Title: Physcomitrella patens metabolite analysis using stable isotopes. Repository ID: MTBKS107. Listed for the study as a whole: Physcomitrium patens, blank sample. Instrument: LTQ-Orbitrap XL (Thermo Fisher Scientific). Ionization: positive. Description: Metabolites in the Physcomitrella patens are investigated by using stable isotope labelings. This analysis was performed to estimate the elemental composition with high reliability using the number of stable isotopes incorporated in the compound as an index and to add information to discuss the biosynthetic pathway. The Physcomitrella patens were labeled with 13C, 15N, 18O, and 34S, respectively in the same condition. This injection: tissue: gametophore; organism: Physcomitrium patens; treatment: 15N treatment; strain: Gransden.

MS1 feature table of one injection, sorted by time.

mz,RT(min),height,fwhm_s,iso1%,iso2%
323.197,17.74,6.0e5,11,16,25
403.277,17.74,2.4e5,8,30,-
563.262,17.74,1.7e5,8,26,-
201.643,17.77,5.9e5,8,24,-
200.646,17.77,3.1e5,8,25,-
200.148,17.77,2.8e5,8,21,-
398.291,17.77,2.3e5,8,-,-
170.160,17.77,1.9e5,10,-,-
571.164,17.77,1.7e5,11,26,-
233.164,17.80,7.1e5,10,13,-
135.102,17.80,7.1e5,12,6,-
178.134,17.80,2.4e5,8,-,-
361.113,17.80,2.0e5,13,18,-
367.160,17.82,1.8e5,14,18,-
249.110,17.82,1.6e5,10,-,-
389.139,17.85,2.8e5,14,38,-
348.111,17.85,2.7e5,13,-,-
387.145,17.85,2.0e5,13,34,-
163.039,17.88,5.8e5,13,-,-
352.139,17.88,1.6e5,13,43,-
147.044,17.92,2.6e5,6,-,-
419.118,17.92,1.6e5,16,19,-
489.186,17.92,1.5e5,11,-,-
226.152,17.95,3.9e5,11,24,-
604.203,17.95,2.9e5,10,-,-
223.660,17.95,2.8e5,11,30,-
395.674,17.98,3.2e5,21,40,-
600.215,17.98,2.3e5,10,27,-
483.153,17.98,1.8e5,11,24,-
397.170,17.98,1.4e5,32,-,-
147.044,18.01,1.1e6,8,13,-
195.088,18.01,1.6e5,235,-,-
281.107,18.01,1.5e5,10,-,-
461.100,18.01,1.4e5,15,18,-
163.039,18.04,8.9e5,12,-,-
235.094,18.04,2.8e5,10,-,-
283.081,18.07,7.8e5,13,15,-
393.178,18.07,5.3e5,12,18,-
393.215,18.07,1.8e5,19,-,-
394.212,18.07,1.7e5,18,-,-
391.209,18.07,1.7e5,12,-,-
906.288,18.07,1.5e5,11,54,20
265.112,18.11,1.0e6,10,12,4
395.209,18.11,6.8e5,19,22,-
395.097,18.11,3.2e5,18,16,-
392.218,18.11,2.7e5,19,-,-
377.087,18.11,1.5e5,16,21,-
549.158,18.14,2.7e5,17,23,-
217.147,18.17,3.6e5,10,28,-
433.098,18.17,2.8e5,14,15,-
450.124,18.17,1.8e5,14,-,-
401.184,18.17,1.4e5,11,66,-
548.161,18.20,9.5e5,17,22,6
467.158,18.20,2.8e5,14,23,-
495.113,18.20,2.6e5,16,28,-
380.134,18.20,2.1e5,12,40,-
362.145,18.20,1.7e5,10,-,-
262.178,18.20,1.4e5,10,-,-
387.092,18.23,8.5e5,14,17,-
531.135,18.23,5.4e5,30,24,-
404.119,18.23,1.8e5,14,-,-
249.061,18.23,1.8e5,21,-,-
378.140,18.23,1.7e5,12,36,-
351.071,18.23,1.5e5,14,18,-
367.160,18.27,8.5e5,13,17,-
349.149,18.27,7.7e5,11,15,-
432.143,18.27,4.6e5,9,-,-
384.187,18.27,3.1e5,11,-,-
427.157,18.27,3.0e5,9,-,-
231.050,18.27,2.1e5,21,9,-
398.166,18.30,2.4e5,34,-,-
360.129,18.33,8.9e5,9,16,5
181.050,18.33,3.9e5,13,7,-
267.149,18.33,3.0e5,9,-,-
361.126,18.33,2.8e5,9,17,82
343.102,18.33,1.8e5,11,19,-
411.168,18.36,2.9e5,10,18,-
379.214,18.36,2.7e5,12,22,-
569.185,18.39,4.0e5,8,31,-
206.138,18.39,3.5e5,8,26,-
639.218,18.39,2.9e5,8,31,-
291.157,18.39,2.0e5,10,-,-
452.213,18.39,1.9e5,11,-,-
374.134,18.41,4.4e5,8,31,-
372.140,18.41,3.5e5,8,43,-
295.129,18.41,1.9e5,8,-,-
749.325,18.41,1.5e5,8,43,-
741.250,18.41,1.4e5,9,-,-
204.144,18.41,1.4e5,8,18,-
669.229,18.44,8.8e5,9,33,6
775.255,18.44,6.2e5,9,45,-
739.277,18.44,5.3e5,16,34,17
365.199,18.44,3.0e5,11,-,-
251.096,18.44,2.3e5,8,-,-
742.268,18.44,2.2e5,16,-,-
300.199,18.44,2.2e5,13,30,-
767.359,18.44,1.8e5,6,39,-
668.232,18.44,1.6e5,9,-,-
743.265,18.46,9.3e5,16,37,8
225.149,18.46,3.2e5,10,-,-
